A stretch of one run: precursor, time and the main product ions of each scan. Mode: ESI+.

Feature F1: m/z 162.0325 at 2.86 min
strong (>30%): 89.0389 116.0492 134.0603 144.0452
medium (5-30%): 90.0386 106.0646 107.0507 117.0568 128.0262 133.0521 145.0510 146.0602 148.0411
weak (<5%): 79.0556 91.0529 92.0518 105.0454 135.0596 148.0071 154.0447

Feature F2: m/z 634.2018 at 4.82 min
strong (>30%): 536.2356 537.2379
medium (5-30%): 520.2670 534.2202 538.2385 554.2444
weak (<5%): 148.0049 395.2603 484.2489 500.2159 502.2636 518.2269 522.2553 535.2209 539.2448 552.2372 555.2554

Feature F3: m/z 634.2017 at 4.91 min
strong (>30%): 536.2352 537.2387
medium (5-30%): 520.2659 534.2203 538.2369 554.2463
weak (<5%): 355.2641 395.2578 502.2633 518.2252 522.2481 539.2422 555.2542

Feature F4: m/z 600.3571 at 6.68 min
strong (>30%): 577.3425 578.3463 595.3538
medium (5-30%): 559.3312 565.3087 575.2911 576.2927 579.3480 596.3534
weak (<5%): 338.2517 463.2758 529.2820 547.3054 557.2767 560.3359 581.3328 597.3499

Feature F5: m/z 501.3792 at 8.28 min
strong (>30%): 501.3772
medium (5-30%): 158.9641 192.6515

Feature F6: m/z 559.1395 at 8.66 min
strong (>30%): 559.1360
medium (5-30%): 223.0679 224.0698 225.0516 227.0409 287.0157 299.0661 301.0621 302.0616 355.0758 356.0763 357.0731

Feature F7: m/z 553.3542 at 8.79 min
strong (>30%): 553.3557
medium (5-30%): 87.0456 223.0716 550.6362 551.6415
weak (<5%): 203.1344

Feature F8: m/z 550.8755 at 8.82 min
strong (>30%): 87.0458
medium (5-30%): 530.3536

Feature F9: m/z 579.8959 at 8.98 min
strong (>30%): 87.0453 559.3788
medium (5-30%): 145.0868 203.1332 559.8781

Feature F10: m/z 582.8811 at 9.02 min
strong (>30%): 582.8794
medium (5-30%): 87.0450 533.3369 559.3720

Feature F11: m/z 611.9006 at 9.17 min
strong (>30%): 87.0456 611.9024
medium (5-30%): 341.1984 417.2578 588.4009 588.9024
weak (<5%): 200.1268 283.2637 475.3040 533.3355

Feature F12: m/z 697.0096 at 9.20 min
strong (>30%): 117.0939 175.1372 226.9556

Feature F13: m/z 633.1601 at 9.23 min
strong (>30%): 633.1594
medium (5-30%): 223.0681 224.0702 225.0476 226.0447 226.9569 227.0436 285.0153 286.0119 287.0121 299.0672 300.0695 301.0675 355.0754 356.0786 357.0743 358.0731 359.0362 361.0309 371.1074 373.1003 375.0805 631.4174
weak (<5%): 169.0602 372.1101 374.0843 429.1009

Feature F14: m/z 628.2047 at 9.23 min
strong (>30%): 223.0668 285.0150 299.0684 355.0763 356.0748
medium (5-30%): 73.0475 149.0492 167.0560 224.0692 225.0470 267.0067 281.0564 286.0151 287.0172 297.0873 300.0690 301.0666 341.0276 357.0764 359.0391 360.0298 371.1079 372.1096 373.0872 429.0960 430.0955
weak (<5%): 361.0349 431.0887

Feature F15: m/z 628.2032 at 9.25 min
strong (>30%): 223.0680 225.0482 285.0162 299.0667 355.0760 356.0780
medium (5-30%): 73.0458 91.0588 224.0676 226.0462 267.0042 281.0568 286.0143 287.0160 297.0874 300.0682 301.0642 303.0249 341.0273 357.0741 359.0350 360.0355 361.0324 371.1067 372.1092 373.1013 429.0979 431.0935

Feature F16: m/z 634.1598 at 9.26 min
strong (>30%): 357.0744 358.0751 634.1596
medium (5-30%): 167.0612 224.0638 225.0633 226.9538 287.0126 299.0713 300.0682 356.0678 359.0738 361.0373 373.1104 424.7894 631.4056

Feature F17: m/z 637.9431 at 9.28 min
strong (>30%): 87.0470 226.9510 635.1534 636.1627
medium (5-30%): 88.0488 158.9669 203.1334 302.8553 617.4116

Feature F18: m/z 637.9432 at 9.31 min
strong (>30%): 87.0457
medium (5-30%): 90.9769 158.9689 203.1301 226.9552 261.1741 341.1996 390.8654 617.4270 617.9155 635.1556

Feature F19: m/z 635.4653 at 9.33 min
strong (>30%): 87.0462
medium (5-30%): 81.0326 117.0933 145.0897 158.9721 175.1380 184.8897 203.1309 204.1327 226.9567 399.2393 533.3404 617.4114 632.4138 633.1627

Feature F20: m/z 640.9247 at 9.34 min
strong (>30%): 640.9207
medium (5-30%): 87.0455 617.4171 617.9177
weak (<5%): 88.0503 203.1306 341.1996 475.2976 573.3666 591.3862 618.4258 639.4230

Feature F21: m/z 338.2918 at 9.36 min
strong (>30%): 338.2917
medium (5-30%): 134.0990 266.1930 267.2026
weak (<5%): 135.1023

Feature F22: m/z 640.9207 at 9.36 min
strong (>30%): 87.0463 640.9220
medium (5-30%): 617.4183 617.9172
weak (<5%): 203.1294 359.2032 417.2536 533.3422 618.4182

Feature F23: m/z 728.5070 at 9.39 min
strong (>30%): 728.5123
medium (5-30%): 117.0946 175.1398 233.1799
weak (<5%): 599.4385 725.4789

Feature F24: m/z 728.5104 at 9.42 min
strong (>30%): 728.5140
medium (5-30%): 117.0941 233.1831 389.2589 505.3476
weak (<5%): 175.1356 186.1292 313.2062 331.2148 447.2993 725.1539

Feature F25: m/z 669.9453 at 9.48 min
strong (>30%): 669.9449
medium (5-30%): 87.0461 203.1304 646.4365 646.9385
weak (<5%): 81.0334 145.0883 200.1263 261.1774 475.2908 591.3834 599.4330 622.0459 647.4431

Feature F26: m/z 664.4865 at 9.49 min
strong (>30%): 87.0455
medium (5-30%): 117.0928 145.0890 175.1363 203.1307 226.9556 233.1780 341.2039 417.2538 475.2977 622.0363 646.4578

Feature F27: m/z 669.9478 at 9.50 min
strong (>30%): 669.9423
medium (5-30%): 87.0460 203.1320 646.4418
weak (<5%): 88.0469 117.0943 145.0897 200.1267 226.9567 341.2008 417.2562 473.2836 475.2914 516.3359 622.0397 646.9493 647.4417 649.4312

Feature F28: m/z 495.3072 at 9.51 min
strong (>30%): 495.3089
medium (5-30%): 90.9766 158.9681 184.8902 226.9561 400.8459 493.5522

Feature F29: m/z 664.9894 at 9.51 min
strong (>30%): 87.0460
medium (5-30%): 81.0336 99.0833 117.0924 175.1377 200.1262 203.1326 261.1789 417.2484 475.3015 646.4455 649.4379

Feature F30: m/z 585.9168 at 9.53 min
strong (>30%): 99.0825 157.1252 451.3835 565.3984 582.3817 582.8793 583.3861
medium (5-30%): 226.9560 362.8397 429.2895

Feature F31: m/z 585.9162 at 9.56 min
strong (>30%): 157.1261 226.9539 559.3724 565.3901 565.8955 567.3691 582.8790 583.3798
medium (5-30%): 567.8937

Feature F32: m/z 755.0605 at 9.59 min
strong (>30%): 117.0944 157.1081 157.1251 175.1347 505.3475
medium (5-30%): 90.9758 273.1923 389.2576 679.4812

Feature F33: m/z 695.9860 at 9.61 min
strong (>30%): 87.0463
medium (5-30%): 117.0923 203.1309 226.9585 475.2963 675.4676

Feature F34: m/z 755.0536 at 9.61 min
strong (>30%): 87.0443 117.0933 157.1074 175.1366 186.1292 233.1788 389.2590 447.3062 505.3461 563.3814 621.4303 679.4836 738.5124

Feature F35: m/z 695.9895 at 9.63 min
strong (>30%): 87.0463
medium (5-30%): 81.0329 117.0947 145.0884 175.1351 200.1270 203.1326 226.9550 233.1789 261.1756 417.2492 675.4629 675.9698 676.4492 692.4507
weak (<5%): 88.0469 262.1826 341.1988 475.2870 516.3400 533.3387 693.4891

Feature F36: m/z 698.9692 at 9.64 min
strong (>30%): 698.9669
medium (5-30%): 87.0464 203.1318 675.4677
weak (<5%): 88.0512 145.0891 200.1271 226.9539 261.1752 341.2018 359.2114 399.2433 417.2568 457.2869 475.2991 589.3597 646.4352 649.4276 675.9742

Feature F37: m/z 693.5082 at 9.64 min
strong (>30%): 87.0460 203.1343
medium (5-30%): 88.0490 117.0909 157.1281 175.1359 200.1247 226.9570 233.1810 261.1736 341.2085 399.2463 417.2540 429.2890 649.4350 675.9641 689.4610 690.4578 691.4667

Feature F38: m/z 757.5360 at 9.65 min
strong (>30%): 757.5366
medium (5-30%): 117.0937 175.1370 186.1287 233.1797 389.2570 447.3077 505.3484 563.3810 621.4305
weak (<5%): 115.0775 157.1068 226.9586 313.2024 429.2887 679.4727

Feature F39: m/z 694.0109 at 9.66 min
strong (>30%): 87.0458
medium (5-30%): 88.0494 99.0833 117.0938 145.0911 200.1253 203.1320 216.9264 226.9569 261.1735 417.2510 444.7726 533.3345 591.3974 675.4671 675.9618 690.4640 691.4635
weak (<5%): 157.1270 258.1712 341.2080 457.2892 475.2956 649.4242 692.4521 692.4932

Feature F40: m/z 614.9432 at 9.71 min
strong (>30%): 87.0472 157.1253 594.4166 611.4041 611.9041 612.4054
medium (5-30%): 115.0794 184.8941 215.1673 216.9272 344.8219 362.8341 371.2515 429.2930 444.7778 504.7636 594.9243

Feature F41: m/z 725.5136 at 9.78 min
strong (>30%): 87.0461 725.5037
medium (5-30%): 117.0943 145.0913 175.1374 200.1252 203.1337 233.1806 261.1809 341.2099 359.2163 573.3672 649.4267 704.4870 704.9897 705.4857

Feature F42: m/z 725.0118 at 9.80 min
strong (>30%): 87.0462
medium (5-30%): 117.0943 145.0889 175.1382 200.1261 203.1338 233.1827 261.1758 319.2208 704.4896 704.9851
weak (<5%): 88.0510 204.1389 226.9583 371.2589 417.2621 475.2953 515.3358 533.3420 649.4251 689.4587 705.4918

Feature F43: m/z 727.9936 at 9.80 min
strong (>30%): 727.9918
medium (5-30%): 87.0466 200.1270 203.1319 261.1765 704.4904 724.8326 725.1647 725.5043
weak (<5%): 99.0851 145.0892 229.1487 233.1818 319.2164 341.2032 399.2449 417.2629 475.2977 533.3400 649.4296 704.9916 705.4975 707.4780 725.8378 726.0018 726.1840

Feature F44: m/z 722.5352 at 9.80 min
strong (>30%): 87.0462
medium (5-30%): 88.0495 117.0935 145.0905 175.1390 200.1264 203.1336 233.1802 261.1757 417.2547
weak (<5%): 81.0339 99.0826 157.1263 216.9264 255.1656 341.2005 475.3100 533.3350 591.3817 704.5145 704.9913 707.4794 720.4764 720.5135

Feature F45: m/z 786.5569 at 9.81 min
strong (>30%): 786.5577
medium (5-30%): 87.0471 117.0935 175.1350 186.1283 233.1790 331.2197 389.2596 447.3029
weak (<5%): 157.1088 157.1240 226.9605 448.3079 503.3351 505.3225 558.8080 563.3917 621.4302 679.4775 737.5199

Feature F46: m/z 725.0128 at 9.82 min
strong (>30%): 87.0462
medium (5-30%): 81.0346 88.0488 117.0933 145.0879 175.1389 200.1281 203.1327 204.1363 229.1484 233.1821 261.1735 341.2014 591.3868 704.4918
weak (<5%): 99.0812 157.1257 319.2215 399.2469 417.2557 475.2976 533.3437 649.4244 704.9891 707.4786 725.0070

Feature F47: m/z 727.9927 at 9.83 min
strong (>30%): 727.9901
medium (5-30%): 87.0464 203.1342 704.4897 724.8322 725.1689 725.4999
weak (<5%): 88.0491 117.0928 145.0889 200.1278 204.1368 229.1477 261.1769 319.2205 341.1996 359.2123 399.2496 417.2538 475.3028 533.3385 591.3948 649.4282 650.4173 704.9845 707.4655 725.8480 726.1700

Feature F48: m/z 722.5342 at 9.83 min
strong (>30%): 87.0459 203.1328
medium (5-30%): 88.0495 117.0945 145.0883 157.1248 175.1374 200.1249 229.1466 233.1855 258.1712 261.1777 417.2513 475.2951 591.3782 649.4295 704.4875
weak (<5%): 81.0327 99.0827 158.9690 226.9587 291.2245 319.2140 399.2481 515.3226 533.3347 592.3854 707.4736

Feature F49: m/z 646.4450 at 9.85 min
strong (>30%): 646.4443
medium (5-30%): 157.1256 158.9667 623.4474 623.9365
weak (<5%): 177.1250 226.9605 429.2985

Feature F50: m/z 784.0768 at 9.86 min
strong (>30%): 117.0953 175.1385 215.1559 233.1802 313.2112 447.3014 505.3485 563.3823 564.3951 621.4366
medium (5-30%): 81.0338 158.1323 184.0820 186.1281 255.1604 389.2612 390.2620 429.2893 448.3086 506.3580 679.4768

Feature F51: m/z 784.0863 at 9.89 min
strong (>30%): 87.0453 115.0770 117.0939 157.1281 175.1375 233.1824 389.2598 447.3048 505.3445 563.3896 621.4276 737.5161

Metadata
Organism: Mus musculus
Acquired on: maXis
Preparation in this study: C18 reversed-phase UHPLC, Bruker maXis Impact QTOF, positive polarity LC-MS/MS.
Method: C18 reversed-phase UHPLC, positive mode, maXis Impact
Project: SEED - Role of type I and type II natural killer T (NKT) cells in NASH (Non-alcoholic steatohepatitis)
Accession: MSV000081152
